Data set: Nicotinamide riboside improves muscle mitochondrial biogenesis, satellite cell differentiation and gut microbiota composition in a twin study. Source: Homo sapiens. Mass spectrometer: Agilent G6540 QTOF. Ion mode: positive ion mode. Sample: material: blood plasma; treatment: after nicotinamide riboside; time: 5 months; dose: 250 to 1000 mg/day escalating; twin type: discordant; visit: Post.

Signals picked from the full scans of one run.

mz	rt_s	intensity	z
370.249	67	5.7e2	-
801.650	67	5.4e2	-
924.011	67	4.9e2	-
671.513	67	4.7e2	-
210.164	67	4.5e2	-
451.323	67	4.2e2	-
406.203	67	3.8e2	-
337.142	67	1.0e3	-
301.119	67	4.9e2	-
796.615	67	4.6e2	-
827.658	67	4.4e2	-
153.139	67	3.9e2	-
185.091	68	6.8e2	-
170.061	68	5.3e2	-
171.150	68	5.0e2	-
472.303	68	4.9e2	-
669.494	68	4.3e2	-
164.103	68	1.3e3	-
243.287	68	1.0e3	-
633.497	68	8.5e2	-
199.130	68	8.2e2	-
398.372	68	7.3e2	-
143.121	68	6.9e2	-
585.475	68	5.2e2	-
58.065	68	4.6e2	-
634.492	68	4.1e2	-
685.469	68	4.0e2	-
245.094	69	8.8e2	-
644.494	69	7.3e2	-
168.123	70	7.2e2	-
626.300	70	6.8e2	-
200.166	70	6.3e2	-
243.207	70	5.8e2	-
144.138	70	3.8e2	-
105.954	70	1.7e3	-
100.076	70	1.2e3	-
122.080	70	6.3e2	-
210.159	70	4.3e2	-
608.465	71	9.8e2	-
100.112	71	9.5e2	-
203.065	71	8.7e2	-
74.097	71	8.6e2	-
251.150	71	4.1e2	-
346.258	71	1.5e3	-
538.387	71	1.2e3	1
303.200	71	9.9e2	-
243.135	71	9.1e2	-
116.107	71	7.5e2	-
312.158	71	6.9e2	-
195.148	71	6.1e2	-
300.200	71	4.3e2	-
710.202	71	4.2e2	-
676.284	72	1.9e3	-
288.290	72	1.8e3	-
606.450	72	1.3e3	1
356.244	72	1.1e3	-
312.326	72	1.0e3	-
282.280	72	7.9e2	-
621.500	72	7.3e2	-
328.209	72	5.5e2	-
340.349	72	5.3e2	-
366.373	72	5.0e2	-
325.203	72	4.2e2	-
536.371	73	1.3e3	-
566.321	73	8.8e2	1
364.142	73	6.1e2	-
853.646	73	6.0e2	-
372.275	73	5.7e2	-
109.075	73	4.9e2	-
299.139	73	4.6e2	-
280.239	73	4.2e2	-
1067.703	73	2.3e3	1
562.327	73	2.1e3	-
580.434	73	1.4e3	-
402.285	73	1.3e3	-
595.348	73	7.2e2	-
614.262	73	6.4e2	-
234.222	73	6.1e2	-
242.219	73	5.9e2	-
185.165	73	5.7e2	-
229.197	73	5.4e2	-
1281.929	73	5.2e2	-
142.097	73	4.9e2	-
747.596	73	4.3e2	-
112.040	73	4.1e2	-
1003.707	74	2.3e3	1
504.345	74	1.1e3	-
613.256	74	8.8e2	-
732.344	74	8.0e2	-
226.181	74	7.9e2	-
122.054	74	7.8e2	-
617.466	74	6.3e2	-
156.113	74	5.2e2	-
1001.692	74	2.1e3	1
560.311	74	1.9e3	1
227.174	74	1.3e3	-
123.100	74	5.7e2	-
746.567	74	5.2e2	-
454.375	74	4.6e2	-
745.585	74	4.0e2	-
719.569	75	1.5e3	-
502.331	75	1.1e3	1
276.196	75	1.0e3	-
593.330	75	7.8e2	1
200.164	75	6.5e2	-
585.374	75	6.4e2	-
621.272	75	6.2e2	-
565.564	75	6.2e2	-
309.296	75	5.6e2	-
618.482	75	5.3e2	-
612.249	75	3.9e2	-
578.418	76	1.2e3	-
593.334	76	1.2e3	1
537.536	76	1.1e3	-
591.318	76	1.0e3	1
619.261	76	7.0e2	-
285.299	76	6.7e2	-
721.582	76	6.2e2	-
257.221	76	6.0e2	-
558.296	76	2.3e3	1
244.191	76	1.4e3	-
717.554	76	1.4e3	1
999.678	76	1.2e3	1
1029.688	76	9.0e2	-
591.455	76	8.6e2	-
596.369	76	8.1e2	-
609.230	76	6.6e2	-
514.301	76	4.8e2	-
825.611	76	4.6e2	-
466.323	77	1.7e3	-
598.384	77	8.0e2	-
1277.900	77	7.1e2	-
319.284	77	4.6e2	-
576.400	77	4.4e2	-
601.265	77	4.2e2	-
210.159	77	3.8e2	-
566.453	78	2.3e3	-
590.453	78	1.3e3	-
1037.656	78	1.2e3	-
975.677	78	8.9e2	1
585.228	78	8.6e2	-
586.232	78	7.6e2	-
114.056	78	7.6e2	-
574.316	78	7.1e2	-
785.645	78	4.8e2	-
659.516	78	3.8e2	-
185.076	78	1.6e3	-
595.258	78	1.3e3	1
128.082	78	1.2e3	-
1253.906	78	7.6e2	1
336.311	78	7.6e2	-
152.071	78	6.4e2	-
720.574	78	5.7e2	-
150.127	78	5.3e2	-
422.349	78	4.6e2	-
691.539	79	6.7e2	-
385.351	79	5.1e2	-
262.254	79	4.4e2	-
408.332	79	3.9e2	-
167.093	79	1.4e3	-
1061.658	79	1.4e3	1
590.324	79	1.2e3	-
1135.673	79	9.6e2	-
628.498	79	8.5e2	1
513.418	79	7.6e2	-
271.243	79	6.7e2	-
606.291	79	6.1e2	-
365.345	79	5.3e2	-
1117.719	79	4.1e2	-
566.323	80	2.1e3	1
1113.685	80	2.0e3	1
590.382	80	1.2e3	-
582.297	80	8.6e2	-
199.127	80	7.1e2	-
541.450	80	6.4e2	-
689.522	80	5.5e2	-
242.223	80	4.8e2	-
1086.661	80	4.6e2	-
292.158	81	1.3e3	-
777.515	81	5.9e2	-
562.423	81	5.3e2	-
562.326	81	2.0e3	1
525.227	81	5.9e2	-
1543.067	81	4.7e2	-
506.360	82	2.0e3	1
172.119	82	1.6e3	-
1591.062	82	1.4e3	1
136.048	82	1.0e3	-
152.022	82	7.3e2	-
1100.643	82	6.2e2	-
378.324	82	6.0e2	-
86.096	82	1.4e3	-
672.289	82	1.3e3	1
199.154	82	1.3e3	-
1589.050	82	1.1e3	1
621.274	82	5.9e2	-
72.044	82	5.9e2	-
341.304	82	4.0e2	-
536.402	83	1.7e3	-
776.514	83	6.1e2	-
231.145	83	5.5e2	-
560.310	84	2.4e3	1
330.227	84	1.7e3	-
534.354	84	9.0e2	-
151.061	84	7.8e2	-
283.103	84	7.5e2	-
1587.032	84	7.4e2	1
219.013	84	7.2e2	-
762.591	84	6.6e2	-
1055.705	84	5.2e2	-
131.161	84	3.8e2	-
217.015	84	1.4e3	-
1053.687	84	8.4e2	-
534.388	84	7.4e2	-
1051.673	84	7.0e2	-
285.295	84	6.5e2	-
333.248	84	6.2e2	-
682.327	85	2.0e3	-
280.154	85	2.0e3	-
1561.019	85	2.0e3	1
619.257	85	1.1e3	-
1104.601	85	1.0e3	-
963.641	85	2.1e3	-
1559.001	85	1.8e3	1
104.107	85	9.7e2	-
1277.899	85	9.0e2	-
582.262	85	6.0e2	-
1305.937	85	4.2e2	-
1080.596	86	8.5e2	-
1279.915	86	6.8e2	1
1053.624	86	6.7e2	-
534.796	86	5.3e2	-
257.114	86	4.4e2	-
1031.133	87	1.1e3	1
1532.985	87	1.0e3	1
1255.916	87	7.4e2	-
1068.582	87	5.5e2	-
1042.122	87	5.3e2	-
313.274	87	1.7e3	-
1030.128	87	9.7e2	-
255.146	87	7.3e2	-
200.139	87	5.3e2	-
554.393	88	2.2e3	1
1508.989	88	1.6e3	1
1044.586	88	1.1e3	1
497.218	88	1.0e3	-
670.330	88	9.2e2	-
1253.903	88	7.9e2	-
1265.793	88	5.5e2	-
782.460	88	4.9e2	2
1018.130	89	2.1e3	1
1484.990	89	9.9e2	1
770.461	89	8.3e2	2
1045.587	89	7.9e2	-
1035.637	89	5.9e2	1
459.248	89	5.6e2	-
351.327	89	5.6e2	-
385.272	89	5.6e2	-
425.363	89	4.0e2	-
595.256	89	2.2e3	1
384.776	89	8.0e2	-
318.227	89	7.8e2	-
208.134	90	2.0e3	-
506.358	90	1.6e3	1
186.124	90	1.0e3	-
476.312	90	1.0e3	-
574.318	90	8.9e2	-
999.643	90	6.9e2	-
540.304	90	6.0e2	-
312.163	90	5.2e2	-
532.283	90	1.3e3	-
506.325	90	1.1e3	1
336.312	90	9.5e2	-
384.772	90	8.8e2	-
542.424	90	3.9e2	-
1001.668	91	1.6e3	1
640.317	91	1.4e3	-
783.577	91	8.2e2	-
243.134	91	7.0e2	-
333.300	91	6.6e2	-
282.279	91	6.0e2	-
145.985	91	3.9e2	-
319.166	92	2.2e3	-
504.342	92	1.3e3	1
504.307	92	1.2e3	1
1206.437	92	6.4e2	-
1204.430	92	5.4e2	-
159.028	92	2.3e3	-
132.102	92	1.9e3	-
226.178	92	9.0e2	-
195.148	92	8.4e2	-
711.099	92	6.3e2	-
175.001	92	5.8e2	-
111.055	92	5.7e2	-
372.274	92	4.9e2	-
136.049	92	4.7e2	-
815.007	92	4.6e2	-
243.208	92	4.5e2	-
214.181	92	3.9e2	-
162.126	92	3.9e2	-
154.061	93	1.9e3	-
212.144	93	1.4e3	-
688.519	93	4.5e2	-
532.435	93	4.3e2	-
229.202	93	4.2e2	-
575.321	93	3.9e2	-
480.343	93	1.8e3	-
72.080	93	9.8e2	-
199.129	93	8.0e2	-
450.300	93	7.1e2	-
985.622	93	7.1e2	1
961.627	93	7.0e2	1
515.414	93	4.6e2	-
302.196	93	4.1e2	-
211.143	93	3.8e2	-
276.196	94	1.4e3	1
475.282	94	5.5e2	-
532.441	94	5.1e2	-
271.167	94	4.6e2	-
683.070	94	4.5e2	-
506.265	95	1.5e3	1
60.080	95	7.2e2	-
546.285	95	5.4e2	-
156.113	95	4.0e2	-
227.173	95	8.5e2	-
245.193	95	4.1e2	-
193.143	95	4.0e2	-
464.283	96	5.7e2	-
309.299	96	5.3e2	-
672.524	96	4.8e2	-
631.178	96	4.4e2	-
225.124	96	4.1e2	-
732.547	96	4.0e2	-
319.284	96	3.8e2	-
466.293	97	2.2e3	1
483.409	97	1.6e3	-
312.157	97	6.1e2	-
343.993	97	4.6e2	-
148.112	97	4.4e2	-
195.184	97	4.1e2	-
301.188	98	1.1e3	-
122.055	98	7.8e2	-
127.073	98	5.0e2	-
701.552	98	4.5e2	-
279.132	98	1.6e3	-
454.332	98	1.2e3	-
428.337	98	1.0e3	1
285.297	98	6.0e2	-
370.208	98	5.8e2	-
585.231	98	5.5e2	-
127.085	98	4.6e2	-
710.207	98	4.5e2	-
292.155	99	1.3e3	-
274.168	99	6.8e2	-
302.199	99	4.1e2	-
385.351	99	4.0e2	-
336.317	100	1.0e3	-
210.161	100	5.8e2	-
150.126	100	4.0e2	-
396.354	100	3.9e2	-
364.341	100	2.0e3	-
337.143	100	8.7e2	-
466.330	101	2.2e3	-
527.435	101	1.1e3	-
227.175	101	1.1e3	-
142.094	101	6.4e2	-
285.298	101	6.4e2	-
351.328	101	5.6e2	-
111.055	101	5.0e2	-
223.216	101	4.5e2	-
422.346	101	4.2e2	-
229.196	101	6.7e2	-
300.202	101	5.7e2	-
262.253	101	4.9e2	-
347.314	101	4.3e2	-
688.521	101	4.2e2	-
299.158	101	4.0e2	-
143.118	102	2.4e3	1
244.191	102	1.3e3	-
777.693	102	7.9e2	-
282.282	102	6.4e2	-
659.512	102	5.0e2	-
364.308	102	4.6e2	-
665.458	102	4.0e2	-
464.314	103	1.9e3	1
173.081	103	6.9e2	-
340.351	103	5.4e2	-
515.414	103	4.5e2	-
245.150	103	1.5e3	-
154.072	103	7.9e2	-
325.201	103	4.9e2	-
266.220	103	4.6e2	-
440.277	104	1.4e3	-
548.273	104	1.3e3	-
276.195	104	1.0e3	-
378.327	104	6.7e2	-
243.131	104	5.0e2	-
486.294	104	4.4e2	-
710.202	104	4.1e2	-
809.583	104	4.1e2	-
